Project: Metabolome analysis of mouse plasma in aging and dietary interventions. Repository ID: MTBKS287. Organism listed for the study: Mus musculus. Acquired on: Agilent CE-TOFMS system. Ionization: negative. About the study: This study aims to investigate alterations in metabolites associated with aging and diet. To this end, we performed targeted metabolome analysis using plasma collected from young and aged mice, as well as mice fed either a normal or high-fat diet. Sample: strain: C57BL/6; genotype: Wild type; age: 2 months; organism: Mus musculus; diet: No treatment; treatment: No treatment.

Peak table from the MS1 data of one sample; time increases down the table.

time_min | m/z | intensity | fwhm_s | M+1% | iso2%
7.25 | 121.310 | 1.9e3 | 8 | - | -
7.26 | 58.865 | 4.1e3 | 5 | - | -
7.26 | 120.945 | 2.5e3 | 7 | - | -
7.26 | 61.162 | 2.4e3 | 8 | - | -
7.26 | 92.559 | 1.8e3 | 5 | - | -
7.27 | 61.345 | 1.9e3 | 6 | - | -
7.29 | 60.166 | 6.8e3 | 19 | - | -
7.29 | 61.463 | 1.8e3 | 6 | - | -
7.29 | 118.964 | 1.7e3 | 5 | - | -
7.30 | 92.218 | 4.2e3 | 3 | - | -
7.30 | 92.268 | 3.8e3 | 7 | - | -
7.30 | 121.175 | 2.3e3 | 8 | - | -
7.30 | 118.084 | 1.8e3 | 5 | - | -
7.30 | 118.697 | 1.6e3 | 8 | - | -
7.33 | 58.678 | 4.0e3 | 5 | - | -
7.35 | 118.476 | 1.9e3 | 4 | - | -
7.35 | 118.052 | 1.8e3 | 9 | - | -
7.35 | 61.714 | 1.5e3 | 5 | - | -
7.36 | 77.999 | 3.8e3 | 5 | - | -
7.36 | 60.669 | 3.4e3 | 3 | - | -
7.36 | 106.025 | 1.8e3 | 10 | - | -
7.37 | 58.918 | 3.8e3 | 7 | - | -
7.38 | 92.229 | 4.5e3 | 6 | - | -
7.38 | 121.136 | 2.7e3 | 9 | - | -
7.38 | 60.908 | 2.6e3 | 6 | - | -
7.39 | 60.581 | 3.7e3 | 9 | - | -
7.42 | 118.248 | 2.0e3 | 6 | - | -
7.42 | 61.627 | 1.5e3 | 7 | - | -
7.43 | 77.996 | 4.6e3 | 13 | - | -
7.43 | 121.149 | 2.6e3 | 7 | - | -
7.43 | 61.527 | 1.7e3 | 5 | - | -
7.44 | 98.968 | 3.8e3 | 63 | - | -
7.45 | 60.391 | 4.7e3 | 5 | - | -
7.45 | 58.829 | 4.2e3 | 7 | - | -
7.45 | 121.675 | 1.4e3 | 5 | - | -
7.46 | 294.988 | 1.6e3 | 6 | - | -
7.48 | 122.036 | 2.5e3 | 3 | - | -
7.48 | 124.036 | 2.3e3 | 7 | - | -
7.49 | 60.319 | 5.1e3 | 7 | - | -
7.49 | 129.003 | 1.3e3 | 11 | - | -
7.51 | 58.882 | 4.2e3 | 7 | - | -
7.51 | 118.451 | 1.9e3 | 7 | - | -
7.51 | 91.037 | 1.5e3 | 11 | - | -
7.52 | 118.920 | 1.6e3 | 6 | - | -
7.52 | 65.998 | 1.4e3 | 12 | - | -
7.53 | 60.677 | 3.1e3 | 5 | - | -
7.54 | 58.749 | 4.2e3 | 7 | - | -
7.54 | 61.212 | 2.2e3 | 6 | - | -
7.54 | 61.317 | 2.0e3 | 7 | - | -
7.55 | 118.084 | 2.0e3 | 5 | - | -
7.56 | 92.291 | 3.3e3 | 7 | - | -
7.56 | 106.021 | 1.7e3 | 6 | - | -
7.57 | 60.148 | 7.0e3 | 5 | - | -
7.57 | 120.984 | 2.5e3 | 4 | - | -
7.58 | 92.357 | 2.9e3 | 5 | - | -
7.58 | 92.749 | 1.4e3 | 6 | - | -
7.59 | 61.181 | 2.3e3 | 6 | - | -
7.59 | 118.223 | 1.9e3 | 5 | - | -
7.59 | 152.063 | 1.8e3 | 43 | - | -
7.61 | 92.313 | 3.1e3 | 5 | - | -
7.61 | 61.769 | 1.6e3 | 6 | - | -
7.62 | 60.184 | 6.8e3 | 11 | - | -
7.65 | 120.236 | 5.4e3 | 5 | - | -
7.68 | 58.589 | 3.4e3 | 4 | - | -
7.68 | 124.035 | 2.2e3 | 8 | - | -
7.69 | 61.709 | 1.5e3 | 6 | - | -
7.71 | 60.166 | 6.8e3 | 9 | - | -
7.71 | 119.981 | 6.1e3 | 6 | - | -
7.71 | 60.251 | 5.9e3 | 9 | - | -
7.71 | 60.292 | 5.4e3 | 5 | - | -
7.71 | 134.043 | 2.2e3 | 5 | - | -
7.71 | 61.326 | 2.0e3 | 8 | - | -
7.71 | 86.002 | 1.4e3 | 53 | - | -
7.72 | 118.926 | 1.6e3 | 6 | - | -
7.73 | 60.863 | 2.8e3 | 7 | - | -
7.73 | 118.159 | 1.8e3 | 4 | - | -
7.74 | 61.244 | 2.1e3 | 7 | - | -
7.74 | 118.932 | 1.8e3 | 7 | - | -
7.76 | 92.581 | 1.7e3 | 5 | - | -
7.77 | 118.489 | 1.7e3 | 8 | - | -
7.79 | 60.509 | 4.3e3 | 5 | - | -
7.79 | 60.554 | 3.8e3 | 5 | - | -
7.79 | 121.149 | 2.6e3 | 8 | - | -
7.81 | 60.754 | 3.1e3 | 6 | - | -
7.81 | 61.340 | 2.1e3 | 5 | - | -
7.81 | 106.025 | 1.9e3 | 17 | - | -
7.81 | 118.084 | 1.8e3 | 6 | - | -
7.81 | 91.036 | 1.5e3 | 10 | - | -
7.82 | 92.492 | 1.9e3 | 3 | - | -
7.82 | 61.636 | 1.6e3 | 6 | - | -
7.83 | 61.108 | 2.7e3 | 9 | - | -
7.84 | 58.847 | 4.1e3 | 4 | - | -
7.84 | 58.700 | 4.1e3 | 4 | - | -
7.84 | 118.185 | 1.9e3 | 6 | - | -
7.84 | 62.057 | 1.4e3 | 7 | - | -
7.84 | 73.029 | 1.4e3 | 16 | - | -
7.85 | 60.210 | 6.4e3 | 5 | - | -
7.86 | 134.044 | 2.3e3 | 8 | - | -
7.87 | 120.280 | 4.9e3 | 8 | - | -
7.87 | 61.089 | 2.9e3 | 9 | - | -
7.87 | 194.988 | 2.0e3 | 25 | - | -
7.87 | 118.009 | 1.7e3 | 5 | - | -
7.88 | 120.382 | 4.4e3 | 5 | - | -
7.89 | 118.843 | 1.6e3 | 7 | - | -
7.91 | 120.510 | 3.7e3 | 6 | - | -
7.91 | 92.291 | 3.5e3 | 8 | - | -
7.91 | 60.736 | 3.0e3 | 5 | - | -
7.91 | 121.515 | 1.7e3 | 5 | - | -
7.91 | 118.818 | 1.6e3 | 9 | - | -
7.92 | 124.035 | 2.1e3 | 14 | - | -
7.92 | 61.801 | 1.6e3 | 5 | - | -
7.93 | 60.709 | 2.9e3 | 3 | - | -
7.93 | 124.040 | 2.0e3 | 5 | - | -
7.93 | 134.047 | 1.8e3 | 7 | - | -
7.94 | 120.779 | 2.8e3 | 4 | - | -
7.94 | 61.938 | 1.4e3 | 3 | - | -
7.95 | 120.446 | 4.1e3 | 7 | - | -
7.95 | 118.552 | 1.8e3 | 7 | - | -
7.96 | 58.971 | 4.3e3 | 11 | - | -
7.96 | 61.696 | 1.6e3 | 5 | - | -
7.96 | 92.627 | 1.5e3 | 5 | - | -
7.96 | 65.998 | 1.5e3 | 11 | - | -
7.97 | 60.658 | 3.2e3 | 5 | - | -
7.97 | 60.817 | 3.1e3 | 6 | - | -
7.98 | 60.202 | 6.4e3 | 9 | - | -
8.00 | 120.657 | 3.1e3 | 7 | - | -
8.01 | 60.166 | 6.8e3 | 10 | - | -
8.01 | 124.035 | 2.1e3 | 14 | - | -
8.02 | 61.426 | 1.8e3 | 5 | - | -
8.02 | 118.527 | 1.7e3 | 7 | - | -
8.02 | 106.025 | 1.6e3 | 7 | - | -
8.03 | 120.172 | 7.2e3 | 9 | - | -
8.03 | 58.945 | 4.8e3 | 8 | - | -
8.04 | 92.291 | 3.4e3 | 3 | - | -
8.05 | 60.301 | 5.3e3 | 9 | - | -
8.05 | 75.980 | 2.4e3 | 207 | - | -
8.05 | 92.492 | 2.1e3 | 4 | - | -
8.06 | 120.894 | 2.5e3 | 9 | - | -
8.06 | 120.958 | 2.3e3 | 4 | - | -
8.06 | 134.043 | 2.3e3 | 4 | - | -
8.06 | 62.028 | 2.2e3 | 7 | - | -
8.06 | 61.929 | 1.4e3 | 5 | - | -
8.07 | 60.156 | 7.3e3 | 7 | - | -
8.07 | 58.807 | 4.0e3 | 7 | - | -
8.07 | 60.514 | 3.7e3 | 5 | - | -
8.07 | 118.615 | 1.7e3 | 7 | - | -
8.08 | 72.996 | 1.4e3 | 5 | - | -
8.10 | 655.993 | 1.7e3 | 90 | - | -
8.10 | 118.843 | 1.5e3 | 8 | - | -
8.11 | 120.357 | 4.4e3 | 5 | - | -
8.11 | 60.899 | 2.6e3 | 5 | - | -
8.11 | 61.372 | 1.9e3 | 5 | - | -
8.11 | 118.210 | 1.9e3 | 6 | - | -
8.11 | 61.582 | 1.6e3 | 7 | - | -
8.13 | 60.374 | 4.8e3 | 7 | - | -
8.13 | 92.313 | 3.1e3 | 5 | - | -
8.13 | 121.252 | 1.9e3 | 5 | - | -
8.13 | 118.894 | 1.6e3 | 8 | - | -
8.16 | 60.184 | 7.0e3 | 25 | - | -
8.16 | 121.746 | 1.5e3 | 7 | - | -
8.17 | 60.772 | 3.0e3 | 7 | - | -
8.17 | 118.438 | 1.8e3 | 5 | - | -
8.18 | 60.917 | 2.5e3 | 9 | - | -
8.18 | 61.796 | 1.5e3 | 9 | - | -
8.20 | 118.223 | 1.9e3 | 5 | - | -
8.20 | 92.649 | 1.5e3 | 4 | - | -
8.20 | 73.028 | 1.4e3 | 10 | - | -
8.21 | 60.989 | 5.7e3 | 13 | - | -
8.22 | 120.382 | 4.3e3 | 9 | - | -
8.22 | 121.227 | 2.1e3 | 5 | - | -
8.23 | 60.319 | 5.2e3 | 4 | - | -
8.23 | 60.437 | 4.3e3 | 7 | - | -
8.24 | 60.473 | 4.0e3 | 9 | - | -
8.24 | 58.918 | 4.0e3 | 5 | - | -
8.24 | 58.865 | 3.9e3 | 5 | - | -
8.24 | 61.117 | 2.5e3 | 7 | - | -
8.24 | 61.272 | 2.0e3 | 4 | - | -
8.24 | 118.450 | 1.7e3 | 3 | - | -
8.24 | 61.490 | 1.7e3 | 6 | - | -
8.25 | 194.983 | 1.6e3 | 9 | - | -
8.26 | 120.900 | 2.4e3 | 7 | - | -
8.27 | 60.260 | 5.7e3 | 4 | - | -
8.27 | 61.217 | 2.2e3 | 4 | - | -
8.27 | 61.509 | 1.8e3 | 9 | - | -
8.28 | 58.882 | 4.1e3 | 7 | - | -
8.28 | 61.136 | 2.5e3 | 5 | - | -
8.30 | 92.218 | 4.1e3 | 8 | - | -
8.30 | 61.924 | 1.4e3 | 4 | - | -
8.31 | 58.544 | 2.8e3 | 5 | - | -
8.31 | 61.486 | 1.7e3 | 6 | - | -
8.31 | 61.742 | 1.5e3 | 4 | - | -
8.32 | 121.355 | 1.9e3 | 5 | - | -
8.32 | 61.536 | 1.7e3 | 5 | - | -
8.32 | 61.700 | 1.6e3 | 7 | - | -
8.34 | 60.229 | 5.8e3 | 3 | - | -
8.34 | 60.926 | 2.6e3 | 5 | - | -
8.34 | 72.993 | 1.7e3 | 5 | - | -
8.34 | 152.063 | 1.4e3 | 7 | - | -
8.35 | 134.043 | 2.1e3 | 21 | - | -
8.35 | 61.418 | 1.8e3 | 11 | - | -
8.36 | 60.166 | 6.7e3 | 7 | - | -
8.36 | 77.022 | 2.3e3 | 15 | - | -
8.37 | 106.025 | 1.8e3 | 4 | - | -
8.38 | 119.885 | 7.0e3 | 4 | - | -
8.38 | 92.335 | 3.0e3 | 5 | - | -
8.40 | 121.399 | 1.8e3 | 5 | - | -
8.40 | 73.031 | 1.3e3 | 7 | - | -
8.41 | 59.931 | 8.0e3 | 7 | - | -
8.41 | 120.830 | 2.7e3 | 5 | - | -
8.42 | 118.147 | 1.9e3 | 8 | - | -
8.42 | 118.590 | 1.7e3 | 7 | - | -
8.42 | 106.021 | 1.5e3 | 3 | - | -
8.43 | 92.604 | 1.5e3 | 5 | - | -
8.44 | 60.166 | 6.7e3 | 17 | - | -
8.44 | 120.721 | 2.8e3 | 8 | - | -
8.44 | 120.907 | 2.3e3 | 6 | - | -
8.44 | 61.472 | 1.8e3 | 5 | - | -
8.45 | 121.611 | 1.5e3 | 3 | - | -
8.46 | 59.949 | 7.5e3 | 7 | - | -
8.46 | 58.802 | 4.2e3 | 10 | - | -
8.46 | 121.367 | 1.8e3 | 6 | - | -
8.47 | 92.247 | 3.8e3 | 4 | - | -
8.49 | 60.863 | 2.8e3 | 6 | - | -
8.50 | 120.434 | 4.1e3 | 5 | - | -
8.50 | 61.495 | 1.7e3 | 9 | - | -
8.51 | 58.865 | 4.1e3 | 5 | - | -
8.51 | 134.047 | 1.9e3 | 10 | - | -
8.51 | 92.537 | 1.8e3 | 7 | - | -
8.51 | 61.764 | 1.4e3 | 7 | - | -
8.52 | 121.175 | 2.2e3 | 3 | - | -
8.52 | 92.671 | 1.4e3 | 4 | - | -
8.53 | 60.301 | 5.1e3 | 3 | - | -
8.53 | 92.190 | 5.0e3 | 5 | - | -
8.53 | 60.527 | 3.9e3 | 6 | - | -
8.53 | 62.032 | 2.2e3 | 7 | - | -
8.53 | 121.842 | 1.3e3 | 6 | - | -
8.54 | 61.783 | 1.4e3 | 6 | - | -
8.55 | 60.184 | 6.5e3 | 9 | - | -
8.55 | 122.036 | 2.2e3 | 8 | - | -
8.55 | 118.971 | 1.5e3 | 4 | - | -
8.56 | 60.586 | 3.5e3 | 4 | - | -
8.57 | 120.945 | 2.2e3 | 5 | - | -
8.57 | 61.705 | 1.5e3 | 5 | - | -
8.59 | 92.224 | 4.3e3 | 5 | - | -
8.59 | 58.971 | 4.2e3 | 11 | - | -
8.59 | 118.583 | 1.6e3 | 5 | - | -
8.60 | 61.308 | 2.0e3 | 10 | - | -
8.61 | 60.238 | 5.7e3 | 6 | - | -
8.61 | 118.046 | 1.6e3 | 6 | - | -
8.62 | 120.657 | 3.2e3 | 4 | - | -
8.62 | 60.817 | 2.7e3 | 9 | - | -
8.62 | 121.143 | 2.5e3 | 10 | - | -
8.62 | 121.380 | 1.9e3 | 5 | - | -
8.63 | 120.172 | 6.6e3 | 5 | - | -
8.63 | 120.242 | 5.3e3 | 7 | - | -
8.63 | 80.976 | 2.9e3 | 81 | - | -
8.63 | 106.025 | 1.8e3 | 5 | - | -
8.64 | 120.485 | 3.6e3 | 6 | - | -
8.64 | 120.689 | 2.8e3 | 4 | - | -
8.65 | 119.847 | 7.2e3 | 3 | - | -
8.65 | 92.319 | 3.3e3 | 4 | - | -
8.66 | 120.619 | 3.3e3 | 5 | - | -
8.66 | 60.754 | 3.0e3 | 7 | - | -
8.67 | 128.998 | 2.4e3 | 82 | - | -
8.67 | 61.244 | 2.2e3 | 6 | - | -
8.67 | 655.993 | 1.7e3 | 90 | - | -
8.67 | 118.818 | 1.5e3 | 5 | - | -
8.67 | 121.739 | 1.4e3 | 5 | - | -
8.69 | 58.731 | 4.3e3 | 5 | - | -
8.70 | 62.028 | 2.1e3 | 4 | - | -
8.70 | 73.030 | 1.5e3 | 70 | - | -
8.71 | 91.040 | 1.8e3 | 7 | - | -
8.71 | 106.025 | 1.5e3 | 4 | - | -
8.71 | 194.983 | 1.4e3 | 9 | - | -
8.72 | 60.247 | 5.7e3 | 5 | - | -
8.72 | 58.522 | 2.7e3 | 7 | - | -
8.77 | 69.966 | 5.3e3 | 37 | - | -
8.77 | 98.968 | 5.2e3 | 25 | - | -
8.77 | 82.973 | 1.5e3 | 40 | - | -
8.79 | 62.250 | 1.8e3 | 8 | - | -
8.80 | 123.988 | 5.3e3 | 2 | - | -
8.80 | 120.945 | 2.4e3 | 8 | - | -
8.81 | 152.064 | 1.9e3 | 32 | - | -
8.81 | 61.577 | 1.8e3 | 8 | - | -
8.81 | 118.926 | 1.6e3 | 3 | - | -
8.83 | 60.328 | 5.2e3 | 5 | - | -
8.83 | 121.278 | 2.0e3 | 7 | - | -
8.84 | 120.625 | 3.4e3 | 7 | - | -
8.84 | 61.089 | 3.0e3 | 5 | - | -
8.84 | 120.919 | 2.4e3 | 8 | - | -
8.84 | 61.463 | 1.8e3 | 12 | - | -
8.84 | 61.531 | 1.7e3 | 9 | - | -
8.86 | 120.172 | 7.1e3 | 11 | - | -
8.86 | 120.306 | 5.1e3 | 6 | - | -
8.86 | 120.727 | 2.9e3 | 5 | - | -
8.86 | 118.406 | 2.1e3 | 8 | - | -
8.87 | 121.457 | 1.8e3 | 5 | - | -
8.89 | 110.972 | 5.2e3 | 8 | - | -
8.89 | 92.313 | 3.3e3 | 9 | - | -
8.89 | 208.945 | 1.7e3 | 7 | - | -
8.90 | 118.375 | 1.9e3 | 4 | - | -
8.90 | 208.939 | 1.6e3 | 5 | - | -
8.92 | 121.354 | 2.0e3 | 5 | - | -
8.93 | 120.242 | 5.4e3 | 8 | - | -
8.93 | 124.952 | 3.2e3 | 6 | - | -
8.93 | 92.336 | 3.1e3 | 9 | - | -
8.93 | 79.956 | 2.3e3 | 5 | - | -
8.94 | 98.960 | 5.7e3 | 6 | - | -
8.94 | 61.090 | 3.1e3 | 5 | - | -
8.94 | 120.958 | 2.4e3 | 5 | - | -
8.95 | 120.281 | 5.1e3 | 4 | - | -
8.95 | 58.972 | 4.2e3 | 5 | - | -
8.95 | 106.021 | 1.8e3 | 15 | - | -
8.96 | 60.817 | 2.8e3 | 8 | - | -
8.99 | 119.981 | 6.5e3 | 5 | - | -
8.99 | 120.555 | 3.7e3 | 8 | - | -
8.99 | 60.663 | 3.4e3 | 9 | - | -
8.99 | 77.022 | 1.7e3 | 18 | - | -
9.01 | 61.669 | 1.6e3 | 5 | - | -
9.02 | 58.937 | 4.6e3 | 13 | - | -
9.02 | 121.143 | 2.7e3 | 7 | - | -
9.02 | 122.041 | 2.5e3 | 5 | - | -
9.02 | 194.989 | 2.5e3 | 4 | - | -
9.02 | 61.226 | 2.3e3 | 7 | - | -
9.02 | 61.829 | 1.5e3 | 8 | - | -
9.02 | 682.030 | 1.5e3 | 6 | - | -
9.03 | 120.587 | 3.6e3 | 7 | - | -
9.03 | 106.025 | 1.9e3 | 13 | - | -
9.04 | 144.995 | 2.3e3 | 101 | - | -
9.04 | 72.995 | 1.6e3 | 54 | - | -
9.05 | 60.310 | 5.6e3 | 5 | - | -
9.06 | 152.059 | 1.8e3 | 5 | - | -
9.08 | 118.147 | 1.9e3 | 7 | - | -
9.09 | 124.035 | 2.4e3 | 54 | - | -
9.10 | 60.166 | 7.2e3 | 29 | - | -
9.10 | 118.324 | 2.1e3 | 5 | - | -
9.10 | 62.089 | 1.5e3 | 5 | - | -
9.12 | 59.949 | 7.7e3 | 6 | - | -
9.12 | 60.745 | 3.2e3 | 3 | - | -
9.12 | 121.214 | 2.2e3 | 4 | - | -
9.13 | 58.941 | 4.6e3 | 5 | - | -
9.13 | 121.637 | 1.6e3 | 3 | - | -
9.14 | 92.526 | 1.8e3 | 7 | - | -
9.14 | 89.028 | 1.4e3 | 12 | - | -
9.15 | 134.043 | 2.6e3 | 40 | - | -
9.15 | 121.278 | 2.0e3 | 9 | - | -
9.15 | 118.983 | 1.6e3 | 5 | - | -
9.16 | 65.998 | 1.4e3 | 39 | - | -
9.16 | 61.856 | 1.4e3 | 7 | - | -
9.18 | 92.369 | 2.9e3 | 5 | - | -
9.18 | 61.240 | 2.3e3 | 5 | - | -
9.18 | 106.021 | 1.8e3 | 12 | - | -
9.20 | 60.736 | 3.2e3 | 7 | - | -
9.20 | 194.984 | 2.7e3 | 9 | - | -
9.20 | 123.993 | 1.9e3 | 22 | - | -
9.20 | 121.342 | 1.9e3 | 4 | - | -
9.21 | 77.999 | 3.7e3 | 6 | - | -
9.21 | 61.656 | 1.7e3 | 4 | - | -
9.22 | 92.268 | 3.7e3 | 5 | - | -
9.22 | 61.856 | 1.4e3 | 7 | - | -
9.23 | 92.291 | 3.3e3 | 6 | - | -
9.23 | 118.185 | 2.0e3 | 4 | - | -
9.23 | 118.653 | 1.8e3 | 9 | - | -
9.23 | 61.568 | 1.7e3 | 5 | - | -
9.24 | 61.094 | 3.0e3 | 3 | - | -
9.24 | 62.023 | 2.4e3 | 4 | - | -
9.24 | 118.425 | 2.0e3 | 7 | - | -
9.24 | 121.739 | 1.5e3 | 6 | - | -
9.25 | 96.974 | 2.7e3 | 60 | - | -
9.25 | 61.801 | 1.6e3 | 3 | - | -
9.26 | 121.675 | 1.5e3 | 7 | - | -
9.28 | 58.829 | 4.1e3 | 7 | - | -
9.28 | 94.991 | 2.8e3 | 23 | - | -
9.29 | 60.699 | 3.2e3 | 5 | - | -
9.30 | 134.047 | 2.8e3 | 3 | - | -
9.30 | 118.590 | 1.9e3 | 4 | - | -
9.31 | 106.025 | 1.8e3 | 7 | - | -
9.32 | 120.172 | 7.2e3 | 6 | - | -
9.32 | 120.638 | 3.2e3 | 8 | - | -
9.32 | 61.472 | 1.8e3 | 6 | - | -
9.33 | 61.094 | 3.2e3 | 9 | - | -
9.34 | 94.988 | 3.0e3 | 17 | - | -
9.34 | 58.520 | 2.6e3 | 7 | - | -
9.34 | 61.312 | 2.2e3 | 4 | - | -
9.34 | 155.003 | 2.1e3 | 180 | - | -
9.34 | 58.476 | 1.8e3 | 4 | - | -
9.34 | 92.626 | 1.5e3 | 8 | - | -
9.35 | 60.148 | 7.6e3 | 7 | - | -
9.35 | 58.749 | 4.1e3 | 4 | - | -
9.36 | 60.166 | 7.2e3 | 11 | - | -
9.38 | 92.195 | 5.5e3 | 10 | - | -
9.38 | 120.894 | 2.5e3 | 5 | - | -
9.39 | 60.876 | 2.8e3 | 7 | - | -
9.39 | 122.036 | 2.3e3 | 7 | - | -
9.39 | 152.059 | 1.8e3 | 15 | - | -
9.39 | 666.024 | 1.6e3 | 178 | - | -
9.40 | 60.238 | 6.1e3 | 6 | - | -
9.40 | 120.280 | 5.4e3 | 7 | - | -
9.40 | 121.508 | 1.7e3 | 7 | - | -
9.40 | 61.842 | 1.6e3 | 4 | - | -
